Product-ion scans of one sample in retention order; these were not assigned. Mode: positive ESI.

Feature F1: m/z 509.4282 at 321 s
98.9836[5.1] 133.0847[4.9] 175.1508[5.3] 229.1228[5.3] 230.1448[4.0] 254.1679[5.6] 265.1810[10.2] 266.2101[100.0] 267.2127[20.1] 270.2419[17.6] 271.2484[5.4] 281.1855[4.6] 314.2675[21.4] 315.2654[5.5] 326.2169[7.8] 358.2949[28.0] 402.3199[29.3] 403.3242[12.5] 446.3481[10.7] 447.3573[6.1] 490.3740[12.2] 507.2471[4.5]

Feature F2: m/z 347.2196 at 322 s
115.0413[6.6] 126.0979[6.8] 135.0774[6.4] 175.1521[7.7] 184.0076[8.7] 191.1786[8.1] 205.1596[8.2] 219.1334[15.0] 224.1287[11.3] 226.2165[52.9] 227.2234[9.0] 229.2220[8.3] 233.1923[8.0] 236.2124[8.3] 251.1896[7.6] 298.1900[8.6] 303.1599[9.8] 303.2338[6.6] 329.0046[9.8] 329.2083[7.8] 345.2748[17.0] 347.2226[100.0]

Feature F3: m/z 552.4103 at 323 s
101.0536[9.8] 101.0975[9.6] 127.0723[9.1] 133.0907[12.6] 219.1219[12.3] 239.8369[9.2] 270.2130[9.4] 270.2459[12.5] 314.2696[41.7] 328.2046[10.6] 358.2950[100.0] 359.2909[21.3] 402.3249[83.1] 402.3915[9.3] 403.3214[47.6] 404.3281[15.7] 446.3488[49.4] 451.8839[10.8] 490.3693[23.1] 516.3451[9.7] 534.4064[35.2] 552.4139[46.0]

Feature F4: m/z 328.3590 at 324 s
79.0532[4.0] 85.1035[3.3] 105.0719[2.3] 106.0826[2.0] 139.1101[3.5] 171.0804[2.9] 174.1063[1.2] 175.0004[2.6] 214.1278[1.9] 226.2193[2.5] 231.2183[3.4] 245.1932[2.1] 248.2561[1.6] 265.1430[2.5] 267.1779[3.2] 268.2631[34.0] 269.2647[14.0] 280.2605[9.4] 295.1698[3.2] 325.1715[3.5] 326.3372[9.9] 328.3573[100.0]

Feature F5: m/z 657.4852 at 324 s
89.0586[12.9] 155.1411[12.9] 175.1313[15.8] 177.1163[12.9] 243.1541[15.4] 265.2185[25.9] 273.6959[14.6] 290.2620[15.3] 291.2176[22.7] 314.2729[15.6] 358.2942[32.4] 402.3257[44.9] 414.2087[13.8] 446.3511[32.4] 490.3906[16.7] 570.3536[13.3] 634.3558[13.9] 638.4675[14.1] 640.4648[100.0] 641.4583[19.3] 654.4579[23.3] 655.4427[13.0]

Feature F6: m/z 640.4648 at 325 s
99.0479[21.3] 159.1053[22.0] 167.0340[28.0] 177.1124[63.5] 190.1203[34.0] 224.1285[28.5] 226.2149[35.0] 270.2377[23.0] 314.2656[24.5] 331.2308[22.5] 340.2209[21.3] 358.2865[23.8] 359.2152[98.5] 366.1617[24.5] 402.3243[92.5] 416.0810[23.0] 446.3456[100.0] 447.3745[22.0] 460.2404[23.0] 490.3692[94.5] 534.4025[28.8] 640.4605[95.8]

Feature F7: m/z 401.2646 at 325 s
85.1038[2.1] 113.9628[2.3] 128.0947[2.8] 139.0839[1.6] 157.0951[3.6] 175.1078[2.3] 175.1239[2.0] 185.0956[3.1] 201.1003[4.1] 202.0604[1.8] 219.0974[17.2] 220.1098[2.0] 226.2087[1.8] 227.2006[12.7] 267.1646[1.7] 270.2441[3.8] 335.1748[1.7] 337.1417[4.1] 338.3210[2.2] 355.1513[3.0] 399.2892[5.1] 401.2639[100.0]

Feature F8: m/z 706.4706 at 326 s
87.0565[54.6] 123.1184[28.8] 135.1019[21.8] 177.1091[50.6] 194.0499[28.2] 219.1657[23.3] 280.0569[26.2] 303.1643[27.6] 339.0874[25.0] 350.1610[40.4] 359.2206[22.4] 367.7468[30.2] 388.7683[25.3] 401.2640[28.2] 424.2410[25.6] 517.1089[21.8] 556.4012[26.2] 567.3369[25.9] 651.3287[22.1] 686.3975[25.0] 704.5132[30.8] 706.4646[100.0]

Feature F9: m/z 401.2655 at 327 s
102.0527[6.0] 111.1161[4.4] 125.0942[5.0] 127.0857[4.0] 149.0472[4.2] 155.1065[4.3] 157.0974[4.2] 181.1050[6.1] 203.0991[5.0] 219.0985[15.1] 229.1397[4.2] 256.2307[4.6] 270.2509[6.8] 287.1467[4.0] 339.2590[4.2] 355.1466[7.7] 365.2353[7.4] 366.2450[6.0] 367.2288[4.5] 378.1633[5.3] 383.2322[4.6] 401.2667[100.0]

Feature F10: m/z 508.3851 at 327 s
89.0595[14.9] 103.0736[12.0] 133.0863[15.7] 207.0549[11.4] 226.2190[100.0] 227.2208[23.8] 265.1376[13.3] 288.1060[12.2] 288.2120[18.1] 341.2737[13.0] 353.2166[13.4] 355.6924[14.9] 358.2124[17.2] 361.2086[11.7] 371.1634[12.8] 384.2886[11.0] 395.2973[13.7] 427.2294[14.5] 433.1707[13.7] 464.3573[14.6] 471.3272[11.4] 508.3817[40.8]

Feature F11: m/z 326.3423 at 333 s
113.0209[3.2] 142.9431[4.7] 145.0515[5.2] 147.1170[3.5] 154.9834[5.7] 166.1703[4.4] 189.0166[3.6] 197.0343[4.7] 197.1358[3.9] 226.2123[4.9] 227.1262[5.2] 245.0593[2.9] 268.2617[3.3] 273.2530[3.8] 285.2712[4.1] 289.2117[4.0] 293.2140[7.6] 312.3278[3.2] 324.2822[1.5] 324.3269[7.3] 326.3430[100.0]

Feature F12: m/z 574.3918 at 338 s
87.0447[2.2] 131.0747[2.6] 135.0926[2.3] 147.1025[2.0] 203.1422[1.9] 206.0573[2.3] 245.1428[2.2] 258.2809[6.6] 259.2764[2.1] 321.2778[2.2] 406.2229[2.7] 415.2242[2.6] 427.3665[2.1] 454.2083[2.1] 478.3681[3.1] 479.2942[2.0] 493.3883[2.0] 494.4052[5.0] 505.3037[2.8] 534.0685[2.6] 571.3507[3.1] 574.3934[100.0]

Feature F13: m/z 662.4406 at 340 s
131.1050[9.5] 133.0867[7.9] 146.0932[9.7] 235.1551[7.2] 239.1446[15.3] 243.1450[9.4] 245.1465[8.3] 279.2037[7.8] 297.2466[8.9] 305.1596[7.3] 342.2144[7.9] 353.1695[7.2] 362.2798[7.7] 367.6654[10.2] 382.2555[7.5] 384.2227[12.4] 385.0851[7.4] 417.2662[8.8] 541.3679[11.1] 566.4192[7.5] 660.4897[11.7] 662.4436[100.0]

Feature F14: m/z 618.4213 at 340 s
154.0247[8.4] 206.0599[9.1] 252.9329[7.6] 254.2512[8.6] 258.2781[33.6] 259.2791[8.2] 285.1895[7.9] 302.3018[9.4] 305.2013[8.4] 318.2751[10.4] 333.1960[10.0] 412.0073[8.0] 455.2813[7.6] 459.2852[8.3] 485.2347[8.1] 497.3503[10.8] 535.3024[7.6] 562.7283[10.4] 564.2540[8.8] 616.4372[12.5] 616.4730[9.5] 618.4230[100.0]

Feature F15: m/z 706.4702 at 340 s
132.1113[15.7] 133.0901[28.1] 175.0824[17.5] 255.2850[19.1] 267.2296[21.2] 273.2221[16.5] 297.2374[19.6] 317.1808[17.9] 334.1863[16.9] 347.1576[27.1] 347.2007[18.1] 349.1572[18.1] 369.1693[25.0] 369.1917[16.9] 404.2815[16.5] 452.5418[22.0] 502.3008[22.0] 507.3224[17.3] 543.2936[16.9] 625.4343[18.9] 704.5038[17.7] 706.4627[100.0]

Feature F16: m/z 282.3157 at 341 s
133.1055[10.3] 134.1027[7.4] 139.1093[8.0] 193.1239[9.8] 196.0465[2.1] 263.1788[10.3] 263.2411[6.0] 280.2526[6.2] 280.3048[7.1] 282.3160[100.0]

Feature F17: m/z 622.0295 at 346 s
89.0592[11.0] 177.1076[3.5] 186.9633[5.3] 206.1369[3.7] 219.0521[3.8] 245.0158[3.7] 274.1798[4.2] 287.9489[4.3] 291.1956[3.5] 303.2172[3.7] 353.9745[3.5] 415.9779[3.8] 455.9980[4.4] 477.9836[5.9] 496.4305[3.6] 540.0073[6.0] 541.2455[3.5] 542.4279[4.6] 544.4388[4.6] 558.0218[4.0] 619.3046[6.2] 622.0273[100.0]

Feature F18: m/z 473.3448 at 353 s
127.1515[3.6] 133.0889[4.7] 151.0951[9.5] 163.0841[5.3] 171.1186[5.2] 174.1389[4.5] 220.1796[3.9] 231.0600[3.7] 231.1707[3.7] 241.2251[6.2] 253.0294[4.7] 333.3064[6.6] 334.3018[7.8] 365.1169[3.9] 375.3034[5.4] 377.3273[5.6] 423.2577[4.7] 425.3157[4.1] 453.3273[5.4] 457.3607[5.3] 471.3165[7.9] 473.3457[100.0]

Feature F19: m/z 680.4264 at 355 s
133.0878[13.4] 177.1123[7.0] 221.1421[2.5] 301.2707[2.3] 311.2549[4.2] 371.2257[2.9] 415.2476[2.2] 539.4263[4.5] 583.4360[7.0] 584.4740[9.6] 585.4728[2.9] 586.4694[2.1] 600.4702[100.0] 601.4722[33.0] 602.4782[6.3] 605.4228[2.9]

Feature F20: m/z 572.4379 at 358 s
89.0597[7.0] 133.0868[25.4] 141.1667[5.3] 142.1636[5.1] 147.1026[5.2] 177.1142[15.9] 221.1335[4.3] 242.2393[4.8] 269.1739[4.4] 309.1860[4.2] 319.2225[7.2] 327.2036[8.9] 407.9531[5.5] 415.2586[5.4] 495.3896[31.7] 496.3863[5.3] 555.4041[32.5] 556.4102[6.8] 569.2805[4.6] 570.2672[8.8] 570.3754[8.0] 572.4348[100.0]

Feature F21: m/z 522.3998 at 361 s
212.2372[4.3] 240.2315[100.0] 241.2345[17.1] 242.2392[2.1] 399.3071[8.4] 443.3349[50.2] 444.3376[10.9] 478.3743[12.0] 494.3994[3.4] 495.4119[3.2] 522.4011[67.7]

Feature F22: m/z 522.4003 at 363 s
212.2380[3.5] 240.2324[43.8] 241.2388[5.9] 399.3073[10.1] 400.3059[2.1] 439.3827[2.2] 443.3344[100.0] 444.3356[32.4] 478.3736[9.5] 479.2667[2.9] 479.3762[3.0] 522.4006[22.2]

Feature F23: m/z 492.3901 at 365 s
254.2481[100.0] 255.2519[15.5] 256.2565[2.7] 355.2810[2.1] 448.3737[3.3] 451.2076[4.2] 492.3916[29.0]

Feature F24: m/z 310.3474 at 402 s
310.3462[100.0]

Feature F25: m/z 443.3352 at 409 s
109.1017[3.5] 112.0744[1.2] 121.0902[1.6] 127.1520[1.3] 133.0875[1.5] 135.1149[1.9] 147.1156[3.0] 173.0810[1.4] 205.1606[1.8] 211.1511[1.3] 217.1943[2.8] 299.2596[1.5] 309.2764[14.1] 310.2825[2.1] 315.2738[1.8] 345.2461[1.8] 406.2512[1.8] 423.3609[2.2] 424.3700[1.6] 441.3197[1.4] 441.3733[2.8] 443.3348[100.0]

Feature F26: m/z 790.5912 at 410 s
89.0592[3.7] 131.0698[2.8] 133.0862[21.9] 175.0984[5.6] 177.1124[8.3] 178.1183[3.5] 223.1430[3.1] 265.1669[4.5] 298.3541[2.4] 548.3330[3.0] 591.3608[8.2] 606.3393[3.1] 692.5012[2.2] 707.4835[5.7] 708.4962[3.4] 735.5185[2.3] 773.5493[3.6] 787.4487[3.3] 787.5065[3.3] 788.4263[3.9] 788.5706[4.0] 790.5903[100.0]

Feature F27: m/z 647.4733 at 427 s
125.1311[2.1] 133.0835[2.6] 151.0785[2.2] 228.1133[2.7] 256.8201[1.7] 273.2282[1.6] 305.2378[1.9] 315.1884[1.9] 347.2496[1.9] 353.2271[1.6] 393.2210[3.0] 479.2690[1.7] 490.2860[2.0] 514.3323[2.0] 526.2695[1.8] 532.3316[2.2] 549.3174[1.7] 564.3305[2.2] 566.8925[1.6] 612.6784[2.2] 643.9432[2.6] 647.4710[100.0]

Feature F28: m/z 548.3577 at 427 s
89.0594[5.5] 117.0902[6.9] 127.1489[7.8] 133.0844[18.2] 147.1000[5.6] 175.0972[7.6] 177.1136[9.0] 178.0988[5.6] 199.0990[6.1] 211.1249[6.5] 223.2367[6.4] 266.1723[5.5] 285.2798[7.5] 308.2264[6.6] 323.2251[6.2] 399.2841[5.6] 526.8317[6.8] 528.0139[6.9] 537.3655[10.6] 545.8785[7.9] 546.3942[15.5] 548.3525[100.0]

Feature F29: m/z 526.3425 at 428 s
89.0627[14.1] 91.0539[5.3] 133.0861[9.5] 141.1642[5.9] 177.1139[7.4] 192.1305[4.6] 207.0084[5.0] 227.1169[5.3] 283.1753[5.4] 329.3163[5.1] 333.1791[6.0] 417.2332[8.7] 417.7438[5.9] 428.2990[5.5] 443.3472[6.1] 459.2726[5.1] 477.2865[4.7] 485.3495[4.7] 496.3212[4.9] 516.3503[5.1] 523.8223[5.0] 526.3429[100.0]

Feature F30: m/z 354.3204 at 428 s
77.0076[17.2] 97.1003[11.6] 99.0627[8.7] 129.0690[10.7] 131.0881[13.7] 146.1134[12.9] 149.1180[9.6] 164.9191[9.6] 169.1342[8.8] 191.1420[9.2] 271.2549[9.9] 276.2473[11.1] 291.2708[9.7] 303.1698[13.0] 314.2879[21.8] 314.3109[10.7] 317.2423[9.1] 331.2988[44.1] 332.3023[28.0] 338.3411[27.9] 349.3096[10.9] 354.3208[100.0]

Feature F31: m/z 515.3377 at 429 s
89.0596[9.2] 102.0668[10.3] 103.0738[13.5] 133.0851[30.3] 161.1165[13.4] 185.2144[13.1] 199.0914[9.2] 205.1408[11.1] 210.1180[9.0] 239.1484[28.9] 259.2028[9.7] 263.2159[8.5] 272.6988[9.6] 286.2895[10.7] 329.1948[8.9] 371.2557[10.4] 435.3650[100.0] 436.3737[23.7] 441.3210[8.5] 472.3219[8.8] 495.3881[12.0] 513.3497[25.7]

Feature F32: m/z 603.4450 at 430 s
117.0899[1.7] 127.1558[1.7] 129.1291[2.2] 134.0862[2.3] 185.1478[1.9] 205.1473[1.9] 233.1727[2.2] 249.1222[1.9] 257.1386[1.7] 268.2619[2.2] 293.1813[2.0] 305.2445[2.0] 327.2067[2.0] 344.7751[2.0] 351.2367[1.8] 435.3124[1.8] 483.3707[4.6] 523.4233[2.2] 524.4101[1.9] 566.3614[1.7] 600.8823[1.7] 603.4424[100.0]

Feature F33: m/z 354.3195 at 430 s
111.0635[12.2] 111.1180[18.8] 113.0776[17.4] 114.0747[14.3] 117.0717[10.9] 127.0928[28.7] 145.1006[12.2] 190.0038[16.8] 212.1823[16.3] 223.0813[15.2] 270.3117[24.7] 271.2972[12.4] 307.2533[11.3] 313.1644[11.3] 313.2886[19.4] 329.8683[10.8] 331.3029[100.0] 332.3156[13.1] 335.3083[16.0] 336.3088[9.7] 352.3970[11.3] 354.3180[82.8]

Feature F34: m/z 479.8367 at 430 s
89.0599[77.7] 103.0775[26.0] 113.1387[27.7] 133.0840[100.0] 134.0871[28.6] 144.0752[51.7] 147.1027[47.7] 171.1404[26.3] 177.1122[32.4] 178.1187[27.0] 188.1008[24.2] 221.1405[30.1] 254.1446[40.6] 265.1642[54.0] 266.1484[24.4] 286.3572[28.6] 364.2254[23.2] 370.7250[24.6] 373.2119[60.5] 471.3234[69.2] 471.8240[30.3] 479.8337[31.0]

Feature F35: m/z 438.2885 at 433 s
89.0626[8.9] 95.0834[3.7] 103.0758[4.4] 133.0854[8.1] 163.1203[4.6] 166.0871[4.1] 177.1115[12.2] 221.1418[6.2] 245.1599[3.8] 250.0299[4.4] 265.1716[5.5] 276.1516[3.9] 285.2895[4.4] 304.1230[4.2] 329.1957[5.2] 347.2171[4.0] 361.3094[5.2] 419.3299[4.3] 421.2372[6.7] 427.2990[8.0] 427.8000[8.0] 438.2879[100.0]

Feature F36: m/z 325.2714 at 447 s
280.2659[0.6] 325.2711[100.0]

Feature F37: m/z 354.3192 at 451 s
113.0765[8.4] 129.0715[9.6] 147.0936[3.5] 151.1123[4.0] 181.1940[3.3] 228.1239[3.9] 263.0808[5.2] 272.2533[4.0] 295.2775[3.0] 299.0510[3.4] 303.2680[4.7] 313.2903[14.9] 313.3785[4.4] 314.2975[2.9] 331.3057[52.2] 332.3075[18.0] 333.2676[2.9] 333.3336[3.2] 336.3054[6.3] 352.2988[5.6] 352.3842[6.6] 354.3192[100.0]

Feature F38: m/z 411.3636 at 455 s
135.1137[100.0] 163.1449[46.7] 165.1706[64.9] 176.1615[11.0] 179.1375[42.9] 192.1812[42.2] 201.1680[48.0] 203.1719[77.9] 207.1555[50.0] 207.1751[61.0] 215.1836[77.9] 221.1425[30.5] 231.1696[27.9] 233.1714[11.0] 245.2221[44.1] 338.2584[62.3] 393.2909[51.9] 393.3502[33.1] 394.3575[74.0] 409.2938[31.8]

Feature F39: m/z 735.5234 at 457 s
115.0750[1.2] 115.1132[1.9] 117.0878[1.7] 173.1514[5.0] 217.1465[1.2] 276.7217[1.3] 292.2154[1.4] 357.0128[1.2] 431.2547[1.3] 453.2316[1.3] 529.2783[1.7] 534.8190[1.2] 542.1404[1.1] 562.3561[1.1] 576.3203[1.1] 650.4219[2.5] 678.9424[1.7] 731.5735[1.5] 733.5066[5.9] 733.5604[2.2] 733.9940[1.1] 735.5234[100.0]

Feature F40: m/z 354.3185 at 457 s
99.0620[29.1] 101.0397[10.1] 103.0584[19.3] 109.0447[8.4] 113.0745[10.4] 127.1105[15.4] 129.1010[8.5] 152.0932[8.7] 155.1471[27.7] 167.1089[10.4] 201.0475[11.7] 265.2298[8.5] 294.1514[7.9] 295.2835[16.7] 296.2924[9.7] 313.2641[10.7] 313.2868[22.6] 314.2894[10.8] 331.3035[57.2] 332.3048[17.5] 352.3965[18.4] 354.3194[100.0]

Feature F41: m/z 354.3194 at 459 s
97.0465[6.8] 99.0637[7.4] 101.0437[10.3] 102.0467[7.4] 103.0581[8.2] 129.0734[8.1] 131.0966[6.7] 141.1148[7.0] 163.1139[6.2] 170.1076[6.7] 187.0276[6.1] 228.1236[6.9] 270.9864[6.6] 273.2218[6.5] 295.2906[13.6] 313.2891[18.2] 316.8636[6.2] 329.3322[8.1] 331.3034[53.6] 332.3052[28.9] 352.3930[13.8] 354.3180[100.0]

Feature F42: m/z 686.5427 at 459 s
103.0783[17.0] 124.0826[11.8] 133.0895[20.8] 177.1110[22.4] 191.1275[16.6] 193.0510[12.9] 221.1415[11.5] 226.1055[13.3] 228.1207[100.0] 311.3105[11.5] 402.2116[12.4] 476.2934[14.4] 479.3393[13.2] 542.2834[12.4] 546.6042[11.8] 596.9212[11.8] 626.4758[11.7] 683.0889[11.6] 684.4319[17.4] 684.8177[14.9] 684.9183[11.7] 686.5388[90.1]

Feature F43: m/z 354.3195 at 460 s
75.0256[11.5] 97.0982[7.8] 99.0623[6.0] 99.1158[9.4] 117.0695[5.9] 131.0857[7.1] 140.0855[5.8] 147.1219[9.0] 155.1011[7.9] 174.0308[6.4] 184.1110[6.8] 222.1903[7.8] 251.2699[6.7] 254.1097[5.9] 313.2896[25.8] 329.2876[6.2] 331.3029[82.9] 331.9225[9.1] 332.3064[7.0] 352.2976[6.6] 352.3892[21.2] 354.3178[100.0]

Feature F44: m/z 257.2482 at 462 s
97.0998[39.0] 257.2487[100.0]

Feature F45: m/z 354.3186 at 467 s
75.0241[10.2] 83.0859[9.3] 99.0619[9.9] 101.0414[5.2] 111.0635[7.5] 113.0789[9.1] 127.1130[5.7] 129.0771[7.2] 131.0774[6.2] 185.1267[7.2] 228.1144[4.7] 240.2174[5.9] 295.2924[6.6] 312.1482[4.8] 313.2918[40.3] 329.2879[4.5] 331.3026[94.6] 332.3042[18.0] 333.3135[13.6] 338.1265[4.9] 352.3901[13.1] 354.3185[100.0]

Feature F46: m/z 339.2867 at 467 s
147.0880[4.9] 189.0068[2.8] 198.9975[4.3] 209.1908[2.6] 221.1376[2.9] 235.1048[6.6] 237.2190[4.7] 256.8161[3.9] 270.3069[4.4] 272.8692[2.9] 298.0285[2.5] 304.3159[7.4] 337.1693[0.8] 339.2874[100.0]

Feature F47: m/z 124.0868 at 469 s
123.0894[11.7] 123.9650[3.3] 124.0372[4.4] 124.0874[100.0]

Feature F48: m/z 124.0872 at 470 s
82.0237[7.0] 124.0861[100.0]

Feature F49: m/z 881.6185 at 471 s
89.0601[7.5] 177.1102[9.2] 202.0323[7.9] 217.0431[8.6] 228.1270[13.8] 259.0663[6.4] 307.2661[7.0] 371.1616[6.6] 382.1977[6.8] 405.3112[9.3] 441.2150[8.3] 469.9174[7.5] 591.3443[7.1] 723.4605[6.5] 761.5363[24.5] 761.8024[7.1] 772.4612[6.8] 780.5577[16.5] 877.5621[6.5] 879.5427[9.8] 879.6248[16.4] 881.6162[100.0]

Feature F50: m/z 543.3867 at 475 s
109.1020[12.1] 127.1494[15.5] 159.0736[7.3] 161.1184[10.0] 167.0924[7.4] 177.1065[10.4] 251.2150[8.2] 252.0046[7.8] 256.8229[8.2] 263.2023[8.4] 300.0554[9.9] 315.2422[9.3] 327.1947[8.9] 327.7610[9.0] 352.3574[7.7] 375.3318[8.9] 456.2774[8.8] 463.3885[22.0] 480.4377[7.3] 540.4384[20.8] 541.3622[12.4] 543.3882[100.0]

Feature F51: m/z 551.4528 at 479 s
85.1036[14.4] 89.0548[19.8] 133.0856[68.9] 135.0993[12.4] 161.1182[11.5] 175.0958[11.0] 177.1147[32.3] 221.1402[52.9] 226.0489[12.6] 249.1568[19.3] 265.1785[11.0] 311.2942[16.6] 313.3120[26.9] 327.2017[48.2] 328.2222[11.2] 357.3360[29.9] 358.3430[15.5] 409.3584[12.7] 465.3969[12.2] 547.3435[11.0] 549.8478[11.6] 551.4508[100.0]

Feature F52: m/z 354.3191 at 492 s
97.0477[6.3] 101.0419[12.8] 113.0895[5.7] 116.0527[4.7] 117.0857[5.7] 128.0936[7.1] 141.1045[4.2] 153.0973[5.3] 161.0994[4.3] 163.1138[3.9] 239.2298[4.3] 253.2915[8.0] 261.2324[6.8] 295.2781[5.3] 311.3508[4.3] 313.2924[18.2] 314.2899[7.6] 315.2932[5.3] 331.3044[66.1] 332.3011[6.3] 336.3013[7.7] 354.3165[100.0]

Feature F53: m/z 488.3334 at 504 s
95.0866[8.1] 125.1275[3.9] 161.1179[3.9] 175.0995[5.0] 177.1114[5.2] 183.2041[4.8] 188.1073[4.8] 188.1300[5.5] 199.0940[7.3] 210.1134[8.3] 228.1176[4.1] 253.2918[5.0] 287.1418[3.6] 318.2042[4.5] 333.1892[3.3] 351.6966[6.7] 377.2166[3.3] 429.0484[5.9] 482.2639[5.3] 485.3813[3.7] 486.2656[3.9] 488.3286[100.0]

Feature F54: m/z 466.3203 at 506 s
133.0878[6.5] 141.1595[8.0] 151.0980[9.6] 210.1836[7.0] 215.1311[8.3] 239.2357[8.7] 265.1173[2.6] 281.0780[7.1] 309.1856[7.1] 359.2527[5.8] 407.2776[5.5] 425.3987[8.2] 427.2802[4.7] 445.3755[5.5] 455.3443[10.8] 455.8189[8.5] 460.9263[4.3] 461.2733[4.2] 464.3793[6.3] 464.5156[6.0] 466.3223[100.0]

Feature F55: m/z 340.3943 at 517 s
109.1003[2.3] 199.0172[1.5] 242.8503[1.7] 268.8170[1.2] 297.3052[0.8] 298.0318[1.6] 303.3048[1.5] 321.3194[1.4] 322.3178[1.4] 338.3426[13.9] 340.3946[100.0]

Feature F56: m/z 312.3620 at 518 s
85.0992[4.2] 113.1291[0.6] 127.1451[2.9] 168.9151[2.3] 214.1632[2.2] 267.0304[1.2] 270.7758[1.5] 310.3173[2.3] 310.3632[2.0] 312.3615[100.0]

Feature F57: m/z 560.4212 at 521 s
101.0934[10.8] 115.1122[75.7] 117.0907[100.0] 118.0935[13.5] 120.0574[4.6] 159.1372[4.2] 166.1287[4.4] 173.1164[5.1] 173.1530[46.9] 174.1590[4.6] 175.1329[86.0] 202.1681[4.6] 228.1184[6.8] 228.1570[4.1] 231.1988[5.1] 233.1731[47.2] 289.2316[4.3] 291.2159[17.8] 307.2263[4.0] 349.2572[9.4] 425.3230[4.7] 557.4399[10.7]

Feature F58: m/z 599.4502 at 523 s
101.0936[4.8] 102.1076[6.8] 133.0903[6.2] 173.1576[6.7] 187.1391[9.8] 205.1523[7.4] 227.2231[6.9] 228.1214[16.1] 240.2357[5.1] 263.1810[5.2] 290.2035[5.3] 343.2169[5.1] 345.1877[5.1] 356.1049[5.7] 357.0911[4.5] 359.3645[4.8] 424.8841[5.1] 445.3018[6.6] 479.0653[4.8] 488.3368[6.4] 596.4014[9.6] 599.4492[100.0]

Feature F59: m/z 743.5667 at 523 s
117.0921[11.8] 127.1509[12.4] 135.0775[4.9] 175.1311[7.0] 177.1286[5.5] 193.1230[11.3] 228.1261[6.3] 251.1872[7.1] 261.2213[100.0] 262.2213[11.9] 303.2679[4.3] 309.2172[4.7] 310.2065[4.3] 316.2989[4.1] 319.2638[48.1] 320.2654[11.6] 320.3216[4.1] 349.2549[5.6] 361.3094[4.3] 377.3095[7.9] 551.4268[4.5] 743.5641[28.7]

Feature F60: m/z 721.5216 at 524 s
173.1198[1.9] 203.1243[2.6] 228.1192[2.5] 312.8740[2.3] 313.2036[1.9] 331.1733[4.3] 375.2099[1.9] 392.1928[2.0] 441.3123[2.0] 459.9150[2.4] 487.3120[1.9] 526.2079[2.7] 526.3298[2.1] 566.3394[2.0] 582.4262[2.0] 588.9082[1.9] 601.3413[2.8] 649.4278[2.7] 706.3554[2.7] 718.5414[3.1] 719.5165[6.5] 721.5229[100.0]

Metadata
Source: Homo sapiens
Instrument: maXis
Preparation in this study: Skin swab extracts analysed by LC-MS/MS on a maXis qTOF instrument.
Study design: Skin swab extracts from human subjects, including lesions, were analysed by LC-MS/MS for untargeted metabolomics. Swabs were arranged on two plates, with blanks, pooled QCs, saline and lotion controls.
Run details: material: skin swab extract
Dataset: skin swabs
Keywords: skin swabs, lesions
